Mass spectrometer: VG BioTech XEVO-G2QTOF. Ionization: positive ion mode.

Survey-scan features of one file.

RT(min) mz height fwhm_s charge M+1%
4.27 130.008 3.6e2 4 - -
4.27 151.110 3.0e2 2 - -
4.27 109.100 6.7e2 2 - -
4.28 186.955 3.4e2 2 - -
4.28 371.205 7.3e2 3 1 20
4.28 130.970 3.1e2 1 - -
4.29 236.146 6.6e2 1 - -
4.29 141.091 3.3e2 4 - -
4.30 511.198 4.9e2 2 - -
4.30 501.202 3.1e2 1 - -
4.30 628.161 5.6e2 2 - -
4.31 371.210 3.8e2 1 - -
4.31 171.993 3.1e2 1 - -
4.31 255.159 4.2e2 1 - -
4.31 655.166 4.2e2 1 - -
4.32 163.037 4.6e2 3 - -
4.32 192.144 3.0e2 1 - -
4.32 511.206 3.0e2 1 - -
4.32 637.176 3.3e2 1 - -
4.33 655.169 3.3e2 1 1 43
4.33 650.237 3.2e2 1 - -
4.33 529.216 5.8e2 1 - -
4.34 611.165 3.2e2 1 - -
4.35 610.174 3.9e2 1 - -
4.35 186.955 3.6e2 2 - -
4.35 141.092 4.0e2 2 - -
4.36 483.200 7.9e2 1 - -
4.36 650.232 3.4e2 0 - -
4.36 287.053 3.0e2 1 - -
4.36 405.127 4.9e2 3 - -
4.36 409.166 5.7e2 1 - -
4.36 511.198 3.9e2 1 1 23
4.37 210.158 4.2e2 2 - -
4.37 371.204 7.0e2 2 - -
4.37 416.263 3.8e2 1 - -
4.37 192.147 6.8e2 3 - -
4.37 137.096 6.9e2 3 1 15
4.37 169.978 4.1e2 1 - -
4.38 405.133 5.6e2 1 - -
4.38 287.056 6.1e2 1 - -
4.38 409.170 4.0e2 1 - -
4.38 128.951 4.0e2 4 - -
4.38 186.955 3.8e2 1 - -
4.39 169.974 3.2e2 2 - -
4.39 371.208 4.7e2 1 - -
4.39 450.111 3.1e2 2 - -
4.39 192.150 3.4e2 0 - -
4.40 130.006 5.3e2 3 - -
4.40 606.262 4.3e2 1 - -
4.42 158.007 4.2e2 1 - -
4.42 141.090 3.9e2 6 - -
4.42 317.066 6.1e2 3 - -
4.42 169.977 3.6e2 0 - -
4.43 317.060 5.6e2 1 - -
4.43 479.125 4.2e2 1 - -
4.43 606.265 4.8e2 2 - -
4.43 1018.420 3.8e2 1 - -
4.43 111.020 7.5e2 2 - -
4.44 409.170 5.6e2 1 1 27
4.44 210.158 3.2e2 1 - -
4.44 186.955 3.7e2 2 - -
4.44 479.120 3.1e2 1 - -
4.45 835.294 6.9e2 1 1 20
4.45 651.196 3.9e2 1 - -
4.46 449.108 8.1e2 3 1 31
4.46 609.163 6.8e2 3 - -
4.46 169.977 3.9e2 4 - -
4.46 128.951 3.5e2 7 - -
4.47 609.151 4.1e2 1 - -
4.47 583.221 3.5e2 1 1 46
4.47 112.018 3.5e2 3 - -
4.47 211.124 3.5e2 1 - -
4.48 836.271 3.1e2 1 - -
4.48 220.128 5.0e2 2 - -
4.48 294.635 7.0e2 2 2 26
4.48 678.253 3.3e2 1 - -
4.49 678.231 4.0e2 1 - -
4.49 588.271 6.1e2 1 - -
4.49 606.275 5.7e2 1 - -
4.49 271.062 5.5e2 1 - -
4.49 836.289 4.0e2 3 - -
4.49 435.115 3.6e2 1 - -
4.50 565.212 3.0e2 0 - -
4.50 650.224 5.2e2 1 - -
4.50 295.137 4.0e2 1 - -
4.50 186.955 3.9e2 2 - -
4.50 130.966 5.0e2 4 - -
4.50 678.245 4.2e2 1 - -
4.50 149.044 3.4e2 0 - -
4.50 588.250 3.6e2 2 - -
4.50 110.019 4.7e2 4 - -
4.51 112.018 3.8e2 1 - -
4.51 130.007 3.6e2 2 - -
4.52 637.253 6.0e2 2 - -
4.52 588.268 3.7e2 1 - -
4.52 594.303 6.7e2 1 - -
4.52 173.132 5.3e2 1 - -
4.52 271.058 5.3e2 1 - -
4.52 1018.416 4.2e2 1 - -
4.53 650.204 5.5e2 1 1 20
4.53 135.080 4.2e2 2 - -
4.53 595.316 4.0e2 2 - -
4.53 424.119 3.7e2 2 - -
4.53 636.266 5.9e2 1 - -
4.53 606.258 3.2e2 1 1 23
4.53 410.169 4.9e2 1 - -
4.53 210.157 3.3e2 1 - -
4.53 163.148 3.0e2 2 - -
4.54 778.255 4.6e2 2 - -
4.54 110.021 3.5e2 1 - -
4.54 134.105 6.2e2 3 - -
4.54 149.132 5.6e2 2 - -
4.54 186.955 4.5e2 1 - -
4.55 193.156 3.1e2 1 - -
4.55 650.224 6.5e2 1 - -
4.55 211.169 5.6e2 3 - -
4.55 630.215 4.7e2 1 - -
4.56 606.282 4.5e2 0 - -
4.56 650.201 3.2e2 1 - -
4.56 606.270 5.9e2 1 1 34
4.57 149.130 3.1e2 1 - -
4.57 186.954 3.3e2 2 - -
4.57 625.297 4.0e2 2 - -
4.58 625.287 5.2e2 1 - -
4.58 606.277 4.9e2 1 - -
4.58 650.227 4.9e2 1 - -
4.58 650.210 3.8e2 1 - -
4.58 433.115 3.4e2 2 - -
4.59 835.277 5.1e2 2 1 43
4.59 649.204 4.1e2 1 - -
4.59 608.293 3.6e2 1 - -
4.59 834.263 6.6e2 1 - -
4.59 128.950 4.2e2 1 - -
4.59 253.143 2.9e2 1 - -
4.60 705.234 5.7e2 2 - -
4.60 650.221 6.0e2 1 - -
4.60 191.145 4.3e2 1 - -
4.60 301.070 4.6e2 2 - -
4.60 169.977 3.6e2 4 - -
4.61 191.141 3.5e2 2 - -
4.61 186.957 3.5e2 2 - -
4.61 130.007 4.2e2 4 - -
4.61 650.232 3.5e2 1 1 34
4.62 163.036 3.1e2 1 - -
4.62 112.017 4.1e2 2 - -
4.62 624.279 3.8e2 1 - -
4.62 705.237 3.2e2 1 - -
4.62 158.003 8.2e2 12 - -
4.62 128.950 3.1e2 1 - -
4.63 110.020 5.0e2 3 - -
4.63 565.197 3.3e2 0 - -
4.63 565.220 3.1e2 1 - -
4.64 625.158 3.3e2 2 1 36
4.64 608.302 6.9e2 1 - -
4.64 191.144 3.1e2 0 - -
4.65 119.085 4.6e2 2 - -
4.65 163.039 5.2e2 2 - -
4.66 191.141 3.4e2 1 - -
4.66 777.248 6.4e2 2 - -
4.66 631.196 4.3e2 1 - -
4.66 649.202 5.9e2 1 - -
4.67 649.226 6.6e2 2 - -
4.67 777.271 3.9e2 1 - -
4.67 157.999 5.4e2 3 - -
4.67 191.143 4.5e2 2 - -
4.68 631.187 4.5e2 2 - -
4.68 635.221 3.1e2 2 - -
4.68 590.274 4.4e2 2 - -
4.71 620.256 3.2e2 2 - -
4.71 636.246 3.3e2 1 - -
4.71 112.017 3.4e2 2 - -
4.72 818.271 3.3e2 1 - -
4.72 834.269 5.7e2 1 - -
4.73 620.261 4.5e2 2 - -
4.73 630.214 3.4e2 1 - -
4.73 620.253 4.6e2 2 - -
4.73 128.950 3.4e2 6 - -
4.73 818.262 3.7e2 1 - -
4.74 643.167 6.3e2 1 - -
4.74 457.208 4.7e2 1 - -
4.74 169.978 4.2e2 3 - -
4.74 545.199 3.6e2 2 1 39
4.74 457.198 4.1e2 1 - -
4.74 545.207 3.7e2 3 - -
4.75 191.143 6.6e2 3 - -
4.75 631.199 3.3e2 1 - -
4.75 209.153 3.2e2 3 - -
4.75 163.041 2.9e2 1 - -
4.76 211.122 3.9e2 2 - -
4.76 633.223 3.9e2 2 - -
4.76 457.206 4.2e2 2 - -
4.76 110.018 3.1e2 1 - -
4.77 632.231 7.0e2 2 - -
4.77 130.008 4.5e2 2 - -
4.77 634.233 6.8e2 2 - -
4.77 565.212 6.2e2 1 - -
4.77 643.171 3.4e2 0 - -
4.78 169.977 3.5e2 1 - -
4.79 565.207 4.8e2 1 - -
4.79 433.119 3.0e2 1 - -
4.79 834.290 3.2e2 1 - -
4.79 211.123 6.6e2 1 - -
4.80 634.233 6.6e2 1 - -
4.80 285.630 6.4e2 2 2 36
4.80 663.246 5.6e2 2 1 67
4.80 158.002 8.2e2 7 - -
4.80 661.243 4.1e2 2 - -
4.80 777.264 3.4e2 1 - -
4.80 186.957 3.4e2 3 - -
4.80 163.038 3.0e2 2 - -
4.81 835.297 6.2e2 1 - -
4.81 777.253 4.6e2 1 - -
4.81 620.253 3.2e2 1 - -
4.81 571.261 3.6e2 1 - -
4.81 589.274 3.2e2 1 - -
4.81 604.262 3.1e2 3 1 48
4.81 663.257 4.5e2 1 - -
4.82 128.951 3.4e2 2 - -
4.82 588.272 6.6e2 2 - -
4.82 651.217 4.6e2 1 - -
4.82 112.017 3.8e2 3 - -
4.82 634.236 3.8e2 1 - -
4.82 777.243 3.0e2 1 - -
4.82 607.156 3.1e2 1 - -
4.82 762.254 4.1e2 2 1 49
4.82 663.235 3.5e2 1 - -
4.83 527.190 3.0e2 2 - -
4.83 519.209 4.4e2 1 - -
4.83 818.267 6.3e2 1 - -
4.83 171.993 3.2e2 1 - -
4.83 285.638 3.1e2 1 - -
4.83 836.277 5.3e2 3 1 33
4.84 691.225 3.5e2 2 - -
4.84 650.224 6.8e2 1 - -
4.84 130.968 3.0e2 1 - -
4.85 690.221 7.6e2 2 - -
4.85 449.237 6.8e2 1 1 40
4.85 818.266 5.3e2 1 - -
4.85 467.243 7.3e2 3 1 29
4.85 519.201 5.9e2 2 - -
4.85 467.252 4.0e2 1 - -
4.85 761.256 4.0e2 1 1 46
4.85 186.958 3.3e2 2 - -
4.86 835.298 6.4e2 1 - -
4.86 567.215 5.2e2 3 - -
4.86 592.294 3.0e2 1 - -
4.87 835.277 5.3e2 1 - -
4.87 519.208 5.1e2 2 - -
4.87 449.231 3.4e2 1 - -
4.87 209.153 3.3e2 2 - -
4.87 650.215 7.3e2 1 - -
4.87 211.171 3.7e2 1 - -
4.87 186.954 3.4e2 1 - -
4.88 459.224 5.3e2 3 - -
4.88 553.250 5.0e2 2 - -
4.88 211.168 4.6e2 3 - -
4.88 602.242 3.3e2 2 - -
4.88 186.958 3.2e2 1 - -
4.89 130.965 4.6e2 3 - -
4.89 650.224 6.2e2 1 - -
4.89 128.949 3.3e2 1 - -
4.89 650.196 3.1e2 1 1 58
4.90 301.624 3.8e2 1 - -
4.90 628.263 3.3e2 2 1 56
4.90 110.020 5.2e2 3 - -
4.90 483.190 3.2e2 1 - -
4.90 449.106 3.1e2 1 - -
4.91 779.265 5.6e2 2 - -
4.91 778.232 3.1e2 1 - -
4.91 501.210 3.0e2 1 - -
4.91 609.165 6.5e2 2 - -
4.91 130.007 3.9e2 9 - -
4.91 211.173 3.0e2 1 - -
4.91 581.208 4.1e2 2 - -
4.92 527.194 3.0e2 1 - -
4.92 457.201 3.4e2 1 - -
4.93 209.155 3.0e2 2 - -
4.93 483.210 3.6e2 3 - -
4.93 511.198 3.3e2 1 - -
4.93 439.197 6.5e2 3 - -
4.94 527.188 3.3e2 2 - -
4.95 618.233 3.5e2 1 - -
4.95 618.244 4.9e2 2 - -
4.95 457.210 4.9e2 1 - -
4.95 609.170 3.3e2 1 - -
4.95 169.976 4.6e2 1 - -
4.95 777.245 4.0e2 1 - -
4.96 834.287 5.1e2 1 - -
4.96 186.957 3.8e2 3 - -
4.96 130.966 3.7e2 3 - -
4.96 648.219 6.5e2 1 - -
4.96 163.038 5.3e2 1 - -
4.96 128.951 3.6e2 2 - -
4.97 835.273 3.5e2 2 - -
4.97 834.259 4.0e2 1 - -
4.97 630.271 3.2e2 1 1 43
4.98 112.018 4.3e2 4 - -
4.99 169.977 3.9e2 1 - -
4.99 130.966 3.7e2 5 - -
4.99 834.277 6.4e2 1 - -
4.99 438.198 3.2e2 1 1 35
5.00 624.281 8.0e2 2 - -
5.00 110.021 4.4e2 1 - -
5.00 609.172 3.8e2 1 - -
5.02 777.248 3.2e2 1 1 45
5.02 128.951 3.8e2 3 - -
5.03 186.957 4.1e2 2 - -
5.03 627.183 5.8e2 3 1 31
5.04 416.348 3.1e2 2 - -
5.04 1151.326 3.0e2 1 - -
5.04 491.162 5.6e2 1 - -
5.04 191.143 3.5e2 1 - -
5.05 1251.314 3.3e2 1 - -
5.05 648.189 4.8e2 1 - -
5.05 765.119 3.6e2 1 1 42
5.06 1169.367 6.8e2 1 - -
5.06 1170.349 5.0e2 1 1 60
5.06 610.150 4.9e2 1 - -
5.07 481.189 7.6e2 1 1 31
5.07 610.157 5.5e2 4 - -
5.07 764.135 3.3e2 2 - -
5.07 511.194 5.9e2 1 - -
5.07 763.144 3.3e2 1 - -
5.07 1251.304 4.3e2 1 - -
5.07 586.243 3.3e2 1 - -
5.07 481.181 5.2e2 1 - -
5.07 763.122 4.1e2 1 - -
5.07 761.130 3.6e2 3 - -
5.07 1153.333 3.2e2 1 - -
5.07 648.169 3.7e2 1 - -
5.08 1153.348 4.0e2 2 - -
5.08 191.146 3.5e2 2 - -
5.08 1171.324 3.1e2 1 - -
5.08 225.149 3.2e2 1 - -
5.08 666.185 4.8e2 2 - -
5.08 1171.354 4.1e2 1 - -
5.08 1251.343 3.5e2 1 1 51
5.09 1249.277 5.5e2 1 - -
5.09 467.242 4.7e2 1 - -
5.09 492.179 4.6e2 2 - -
5.09 628.169 3.9e2 2 - -
5.09 547.216 3.5e2 1 - -
5.09 1170.391 3.0e2 2 1 76
5.09 1152.335 5.6e2 1 - -
5.09 648.180 3.9e2 2 1 46
5.09 563.169 3.4e2 0 - -
5.09 485.262 2.9e2 1 - -
5.10 630.277 8.2e2 2 1 38
5.10 589.145 5.8e2 1 - -
5.10 725.377 5.7e2 2 1 40
5.10 1170.366 4.8e2 1 - -
5.10 589.134 5.3e2 2 - -
5.10 497.215 7.5e2 1 - -
5.10 763.134 6.5e2 2 - -
5.10 467.247 3.2e2 1 - -
5.10 547.195 3.1e2 2 - -
5.11 761.137 3.5e2 2 - -
5.11 630.261 6.4e2 1 - -
5.11 595.184 4.3e2 2 - -
5.11 485.253 3.6e2 1 - -
5.11 1151.359 7.0e2 1 - -
5.11 1151.334 4.5e2 1 - -
5.11 492.172 3.7e2 1 - -
5.12 1256.366 6.3e2 2 - -
5.13 1257.363 4.9e2 1 - -
5.13 635.226 3.2e2 1 - -
5.13 614.200 7.9e2 3 - -
5.14 763.129 3.1e2 1 - -
5.14 615.201 2.9e2 1 - -
5.14 648.173 7.8e2 1 - -
5.14 497.214 3.2e2 1 - -
5.14 112.017 3.0e2 2 - -
5.15 649.195 4.4e2 1 - -
5.15 254.157 3.4e2 1 - -
5.15 609.147 6.3e2 1 - -
5.15 158.003 4.7e2 2 - -
5.15 493.177 3.0e2 1 - -
5.15 497.219 3.0e2 1 - -
5.15 1017.378 3.2e2 1 - -
5.15 1256.366 3.6e2 1 - -
5.16 625.152 5.2e2 2 - -
5.16 1133.350 3.2e2 1 - -
5.16 493.184 4.5e2 3 - -
5.16 130.967 3.4e2 1 - -
5.17 590.144 7.7e2 1 1 36
5.17 818.304 3.2e2 1 - -
5.17 1115.303 3.8e2 3 1 40
5.17 613.203 7.3e2 1 - -
5.17 818.274 3.9e2 1 - -
5.18 1115.338 5.5e2 1 - -
5.18 663.116 7.0e2 3 - -
5.18 362.097 6.2e2 3 - -
5.18 623.147 3.8e2 1 - -
5.18 1019.378 3.6e2 1 - -
5.18 550.226 3.0e2 1 - -
5.18 632.198 5.5e2 1 - -
5.19 1115.323 6.8e2 1 - -
5.19 818.289 6.3e2 3 - -
5.19 493.173 4.8e2 1 - -
5.19 609.137 4.2e2 1 - -
